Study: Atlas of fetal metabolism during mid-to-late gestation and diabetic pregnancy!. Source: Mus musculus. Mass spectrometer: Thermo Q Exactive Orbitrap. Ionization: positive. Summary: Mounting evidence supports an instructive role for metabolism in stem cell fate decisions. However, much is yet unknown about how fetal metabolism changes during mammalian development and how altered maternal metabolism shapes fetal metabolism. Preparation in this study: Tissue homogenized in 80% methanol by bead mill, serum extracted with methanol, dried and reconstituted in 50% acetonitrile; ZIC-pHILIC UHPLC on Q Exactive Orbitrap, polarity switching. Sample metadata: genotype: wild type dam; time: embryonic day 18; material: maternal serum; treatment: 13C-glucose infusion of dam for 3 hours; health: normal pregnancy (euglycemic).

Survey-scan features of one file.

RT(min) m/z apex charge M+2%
9.73 293.5156 1.3e5 - -
9.73 629.1023 1.3e5 - -
9.73 70.0646 9.8e4 - -
9.73 73.3991 8.3e4 - -
9.73 447.9888 8.2e4 - -
9.78 350.0141 1.3e5 - -
9.78 132.0583 1.2e5 - -
9.78 276.1950 9.6e4 - -
9.78 86.0591 8.2e4 - -
9.83 276.1551 1.7e5 - -
9.83 146.0435 1.5e5 - -
9.83 73.5243 1.5e5 - -
9.83 91.2861 1.4e5 - -
9.88 293.2406 1.8e5 - -
9.88 505.1869 9.5e4 - -
9.88 587.1912 7.2e4 - -
9.93 293.1765 2.6e5 - -
9.98 371.0743 1.5e5 - -
9.98 212.0595 7.4e4 - -
9.98 147.1124 7.2e4 - -
9.98 901.2329 7.1e4 - -
10.04 212.1758 5.9e4 - -
10.09 315.0153 1.2e5 - -
10.09 214.0986 6.7e4 - -
10.14 607.1697 2.6e5 1 -
10.14 100.1122 2.0e5 - -
10.14 613.1569 5.4e4 - -
10.14 526.1660 4.6e4 - -
10.14 212.0860 4.3e4 - -
10.14 899.2516 4.0e4 - -
10.14 616.1740 3.3e4 - -
10.14 78.7689 3.2e4 - -
10.14 114.0662 3.1e4 - -
10.14 198.0967 2.6e4 - -
10.20 629.1499 1.1e5 - -
10.20 314.9300 1.0e5 - -
10.20 147.0760 5.0e4 - -
10.20 309.1654 4.6e4 - -
10.20 330.1682 4.0e4 - -
10.20 609.1441 3.9e4 - -
10.20 626.1697 2.6e4 - -
10.25 293.2240 2.8e5 - -
10.25 367.1335 1.4e5 - -
10.25 308.0902 6.5e4 - -
10.25 307.1133 4.2e4 - -
10.25 820.0354 3.7e4 - -
10.25 629.1022 3.0e4 - -
10.25 329.0037 3.0e4 - -
10.25 164.0913 2.2e4 - -
10.25 212.0753 1.9e4 - -
10.25 248.1699 1.7e4 - -
10.31 163.0532 6.8e4 - -
10.31 86.0601 2.5e4 - -
10.31 206.0663 2.3e4 - -
10.36 309.0915 2.8e5 1 -
10.36 293.0645 2.7e5 1 -
10.36 133.0275 1.8e5 - -
10.36 248.0210 1.8e5 - -
10.36 252.9767 7.6e4 - -
10.36 212.0144 5.6e4 - -
10.36 230.9942 4.6e4 - -
10.36 212.1783 4.4e4 - -
10.36 449.0747 3.7e4 - -
10.36 158.1171 3.0e4 - -
10.36 413.0327 2.5e4 - -
10.36 432.0483 2.4e4 - -
10.36 434.3329 2.2e4 - -
10.36 228.2315 1.5e4 - -
10.41 293.1336 2.0e5 - -
10.41 523.0837 1.0e5 - -
10.41 371.0190 7.4e4 - -
10.41 299.3041 3.2e4 - -
10.41 638.0759 2.7e4 - -
10.41 388.0451 2.6e4 - -
10.41 135.0663 1.9e4 - -
10.41 277.1989 1.8e4 - -
10.41 223.0955 1.4e4 - -
10.47 293.0558 1.0e5 - -
10.47 294.1172 8.9e4 - -
10.47 294.0496 5.7e4 - -
10.47 721.0993 4.5e4 - -
10.47 429.0098 3.9e4 - -
10.47 469.0333 2.9e4 - -
10.47 205.0854 2.6e4 - -
10.47 250.0165 2.1e4 - -
10.47 758.0251 2.0e4 - -
10.47 159.0760 1.9e4 - -
10.47 160.0964 1.9e4 - -
10.47 847.0656 1.8e4 - -
10.47 142.0859 1.7e4 - -
10.52 293.1716 6.0e4 - -
10.52 304.2461 2.3e4 - -
10.52 123.0552 1.9e4 - -
10.52 118.0684 1.8e4 - -
10.52 195.0875 1.7e4 - -
10.57 727.1173 7.3e4 1 -
10.57 435.0274 5.9e4 - -
10.57 230.1394 3.7e4 - -
10.62 132.0614 3.6e4 - -
10.62 86.0604 2.0e4 - -
10.62 452.3196 1.8e4 - -
10.62 213.1593 1.8e4 - -
10.68 315.0976 4.9e4 - -
10.68 315.0935 3.9e4 - -
10.68 175.0232 2.7e4 - -
10.68 451.0018 2.1e4 - -
10.68 78.7689 1.8e4 - -
10.68 325.1425 1.6e4 - -
10.68 252.1437 1.4e4 - -
10.68 235.1684 1.4e4 - -
10.73 293.1447 1.3e5 - -
10.73 193.0339 9.4e4 - -
10.73 172.1156 6.2e4 - -
10.73 315.0591 5.9e4 - -
10.73 147.0283 5.3e4 - -
10.73 266.9654 3.8e4 - -
10.73 176.9610 3.0e4 - -
10.73 383.2158 2.8e4 - -
10.73 213.0705 2.4e4 - -
10.73 188.1277 2.3e4 - -
10.73 139.0022 2.2e4 - -
10.73 283.9921 2.0e4 - -
10.73 228.1223 2.0e4 - -
10.73 393.0553 1.9e4 - -
10.73 622.0043 1.9e4 - -
10.73 268.0649 1.4e4 - -
10.73 523.0694 1.1e4 - -
10.73 158.9122 1.1e4 - -
10.73 176.0920 1.1e4 - -
10.78 230.9895 8.4e4 1 -
10.78 337.0603 6.1e4 - -
10.78 529.0874 2.6e4 - -
10.78 545.1351 2.2e4 - -
10.78 190.0493 1.4e4 - -
10.78 193.9875 1.4e4 - -
10.78 191.1102 1.3e4 - -
10.78 318.0868 1.1e4 - -
10.84 425.1861 1.4e5 1 -
10.84 133.0798 4.2e4 - -
10.84 334.9641 3.8e4 - -
10.84 133.1388 2.6e4 - -
10.84 218.0257 2.6e4 - -
10.84 136.0424 1.6e4 - -
10.84 168.1226 1.1e4 - -
10.84 311.0873 1.0e4 - -
10.84 402.2251 9.0e3 - -
10.84 401.2463 8.0e3 - -
10.89 344.1836 7.5e4 1 -
10.89 253.0457 5.6e4 - -
10.89 133.0567 5.2e4 - -
10.89 177.0865 3.9e4 - -
10.89 213.1202 3.4e4 - -
10.89 429.0233 3.3e4 1 -
10.89 363.1528 2.7e4 - -
10.89 509.1708 2.4e4 - -
10.89 70.0656 1.8e4 - -
10.89 133.1178 1.7e4 - -
10.89 171.0527 1.7e4 - -
10.89 133.1037 1.3e4 - -
10.89 288.9476 1.1e4 - -
10.89 531.1530 1.1e4 - -
10.89 133.0751 1.0e4 - -
10.89 464.1315 1.0e4 - -
10.89 445.0712 8.8e3 - -
10.89 372.9938 8.7e3 - -
10.89 357.2483 8.0e3 - -
10.94 236.9974 1.1e5 1 8
10.94 347.1046 3.6e4 1 -
10.94 252.9708 2.0e4 - -
10.94 265.1861 1.8e4 - -
10.94 467.0521 1.3e4 - -
10.94 334.9739 8.6e3 - -
10.94 385.1342 7.8e3 - -
10.94 117.0933 6.3e3 - -
10.99 155.0787 1.8e5 1 -
10.99 133.0805 7.2e4 - -
10.99 133.1130 5.4e4 - -
10.99 133.1369 4.2e4 - -
10.99 163.1072 3.6e4 - -
10.99 116.0840 1.3e4 - -
10.99 275.0273 1.0e4 - -
10.99 253.0547 7.7e3 - -
11.05 177.0605 2.9e4 - -
11.05 275.0366 8.7e3 - -
11.05 217.0528 5.9e3 - -
11.11 81.0451 2.9e3 - -
11.17 133.0792 2.8e4 - -
11.17 226.1583 2.9e3 - -
11.23 189.1341 6.5e4 1 -
11.23 161.1496 2.6e4 - -
11.29 161.1049 2.6e4 - -
11.29 257.9315 4.7e3 - -
11.29 376.1391 3.6e3 - -
11.29 397.1177 3.4e3 - -
11.34 183.1099 1.0e5 1 -
11.34 281.0767 3.3e4 - -
11.34 162.1251 1.6e4 - -
11.34 205.1177 9.7e3 - -
11.34 303.0584 8.7e3 - -
11.34 262.8871 8.3e3 - -
11.34 379.0430 5.4e3 - -
11.34 116.1070 5.3e3 - -
11.34 240.9144 4.9e3 - -
11.34 143.1175 3.0e3 - -
11.41 142.9382 6.4e4 - -
11.41 205.0918 3.0e4 - -
11.41 281.0861 1.8e4 - -
11.41 183.9646 1.0e4 - -
11.41 303.0680 7.2e3 - -
11.41 354.0248 6.7e3 - -
11.41 199.0837 5.8e3 - -
11.41 318.8911 5.6e3 - -
11.41 172.1689 3.1e3 - -
11.41 288.1946 3.1e3 - -
11.46 164.9200 2.5e4 - -
11.46 161.0730 2.1e4 - -
11.46 262.8962 7.8e3 - -
11.46 180.8938 6.1e3 - -
11.46 204.9124 4.2e3 - -
11.46 245.0841 4.1e3 - -
11.46 221.0655 3.0e3 - -
11.46 331.1721 2.9e3 - -
11.52 250.0371 1.4e4 - -
11.52 202.1067 3.8e3 - -
11.52 272.0190 3.8e3 - -
11.52 153.0907 3.7e3 - -
11.52 253.1790 3.6e3 - -
11.52 216.1224 3.0e3 - -
11.58 198.9429 2.0e4 - -
11.58 158.9217 1.3e4 - -
11.58 262.9059 7.2e3 - -
11.58 410.0296 6.8e3 - -
11.58 242.9063 6.8e3 - -
11.58 256.1741 5.6e3 - -
11.58 186.9115 5.2e3 - -
11.58 353.0252 4.6e3 - -
11.58 91.0539 3.9e3 - -
11.58 186.1232 3.7e3 - -
11.58 138.0546 3.4e3 - -
11.58 187.0960 2.9e3 - -
11.64 142.9477 9.6e4 - -
11.64 128.9533 4.0e4 - -
11.64 164.9296 3.4e4 - -
11.64 220.9246 2.6e4 - -
11.64 144.9271 2.2e4 - -
11.64 258.9791 1.6e4 - -
11.64 256.0580 1.5e4 - -
11.64 380.8929 8.8e3 - -
11.64 180.9034 8.3e3 - -
11.64 240.9240 7.7e3 - -
11.64 302.9158 7.4e3 - -
11.64 295.9717 5.4e3 - -
11.64 183.9741 4.3e3 - -
11.64 226.0967 4.1e3 - -
11.64 201.1116 3.9e3 - -
11.64 218.1380 3.5e3 - -
11.64 118.1002 3.3e3 - -
11.64 254.9380 3.2e3 - -
11.64 220.1768 3.0e3 - -
11.70 168.9455 1.4e4 - -
11.70 396.9147 1.3e4 - -
11.70 391.9590 1.3e4 - -
11.70 400.8859 1.2e4 - -
11.70 322.9087 1.1e4 - -
11.70 197.0164 1.1e4 - -
11.70 313.9820 1.1e4 - -
11.70 297.9601 1.1e4 - -
11.70 354.0345 8.4e3 - -
11.70 318.9376 8.2e3 - -
11.70 375.9369 7.6e3 - -
11.70 402.8742 7.3e3 - -
11.70 198.0004 7.0e3 - -
11.70 300.8906 6.5e3 - -
11.70 212.0325 5.9e3 - -
11.70 300.9274 5.4e3 - -
11.70 280.9341 5.3e3 - -
11.70 346.9807 5.0e3 - -
11.70 320.9263 4.9e3 - -
11.70 166.9745 4.8e3 - -
11.70 351.9358 4.3e3 - -
11.70 219.9826 3.8e3 - -
11.70 162.1120 3.7e3 - -
11.70 280.9610 3.4e3 - -
11.75 261.1200 1.5e4 - -
11.75 202.0680 8.9e3 - -
11.75 307.0761 5.0e3 - -
11.81 84.0808 4.6e4 - -
11.81 325.1592 1.8e4 - -
11.81 267.0613 1.5e4 - -
11.88 147.0862 7.5e4 - -
11.88 119.0395 1.0e4 - -
11.93 147.1051 2.5e5 - -
11.93 147.1257 5.9e4 - -
11.93 289.0523 5.2e4 - -
11.93 361.1203 4.9e4 1 -
11.93 204.1337 2.4e4 - -
11.93 212.1307 2.3e4 - -
11.93 383.1020 2.0e4 - -
11.93 344.1835 1.7e4 - -
11.93 439.2013 1.3e4 - -
11.93 449.0205 1.1e4 - -
11.99 147.1172 2.3e5 - -
11.99 147.0876 1.5e5 - -
11.99 147.1202 1.2e5 - -
11.99 147.1270 8.0e4 - -
11.99 207.0500 5.9e4 - -
11.99 246.1803 5.2e4 - -
11.99 435.1575 4.6e4 - -
11.99 130.1017 4.1e4 - -
11.99 130.0466 3.6e4 - -
11.99 340.1886 3.3e4 - -
11.99 413.1757 3.2e4 - -
11.99 483.2857 3.1e4 - -
11.99 505.2677 2.6e4 - -
11.99 257.1521 2.6e4 - -
11.99 169.1174 2.5e4 - -
11.99 380.1808 2.5e4 - -
11.99 74.0236 2.5e4 - -
11.99 391.1835 2.2e4 - -
11.99 457.1389 1.8e4 - -
11.99 130.0901 1.7e4 - -
11.99 353.1546 1.5e4 - -
11.99 331.1723 1.4e4 - -
11.99 561.2561 1.3e4 - -
11.99 170.0909 1.2e4 - -
11.99 189.0808 9.6e3 - -
12.04 337.1807 2.4e5 1 -
12.04 84.0811 2.1e5 - -
12.04 185.0681 2.1e5 1 9
12.04 129.1020 1.7e5 1 -
12.04 267.0706 7.0e4 - -
12.04 475.1676 6.3e4 - -
12.04 279.2016 5.8e4 1 -
12.04 413.1630 3.6e4 - -
12.04 317.2171 2.9e4 - -
12.04 112.0756 2.8e4 - -
12.04 463.2798 2.4e4 - -
12.04 515.1598 2.0e4 - -
12.04 615.1184 2.0e4 - -
12.04 511.1516 1.9e4 - -
12.04 397.1905 1.7e4 - -
12.04 101.1074 1.7e4 - -
12.04 335.1853 1.5e4 - -
12.04 195.0907 1.4e4 - -
12.04 631.3658 1.4e4 - -
12.04 525.0092 1.3e4 - -
12.10 174.1232 5.7e4 - -
12.10 130.0695 3.8e4 - -
12.10 212.1037 2.6e4 - -
12.10 169.0698 2.5e4 - -
12.10 527.2492 2.4e4 - -
12.10 345.0474 2.3e4 - -
12.10 555.1333 2.1e4 - -
12.10 375.1364 2.1e4 - -
12.10 493.1778 1.8e4 - -
12.10 131.0831 1.6e4 - -
12.10 293.1617 1.6e4 - -
12.10 291.0780 1.0e4 - -
12.10 305.0260 1.0e4 - -
12.10 329.0622 9.6e3 - -
12.15 359.1626 1.0e5 1 -
12.15 147.1238 4.3e4 - -
12.15 447.0318 3.5e4 - -
12.15 347.0728 3.0e4 - -
12.15 207.0913 2.6e4 - -
12.15 169.0358 2.4e4 - -
12.15 147.1448 2.2e4 - -
12.15 225.0894 1.7e4 - -
12.15 128.0704 1.6e4 - -
12.15 151.0960 1.5e4 - -
12.15 170.1171 1.4e4 - -
12.15 501.1638 1.2e4 - -
12.15 244.1898 1.1e4 - -
12.15 474.1710 1.1e4 - -
12.21 147.1344 1.0e5 - -
12.21 369.0547 4.8e4 - -
12.21 402.1629 2.5e4 - -
12.21 363.0450 2.0e4 - -
12.21 351.0441 1.7e4 - -
12.21 169.0866 1.5e4 - -
12.21 416.0260 1.4e4 - -
12.21 277.1980 1.1e4 - -
12.21 168.0684 9.9e3 - -
12.21 385.2427 9.8e3 - -
12.26 173.1089 4.7e4 - -
12.26 469.0136 2.5e4 - -
12.26 273.0672 1.7e4 - -
12.26 285.0682 1.4e4 - -
12.26 385.0276 1.1e4 - -
12.26 157.1219 9.8e3 - -
12.26 166.0858 9.6e3 - -
12.32 231.0684 3.7e4 - -
12.32 431.0103 1.3e4 - -
12.37 70.0648 2.8e4 - -
12.37 215.0934 1.7e4 - -
12.43 175.0911 2.3e5 1 -
12.43 212.1267 4.2e4 - -
12.43 311.0341 1.6e4 - -
12.43 130.0496 1.5e4 - -
12.43 212.0524 1.3e4 - -
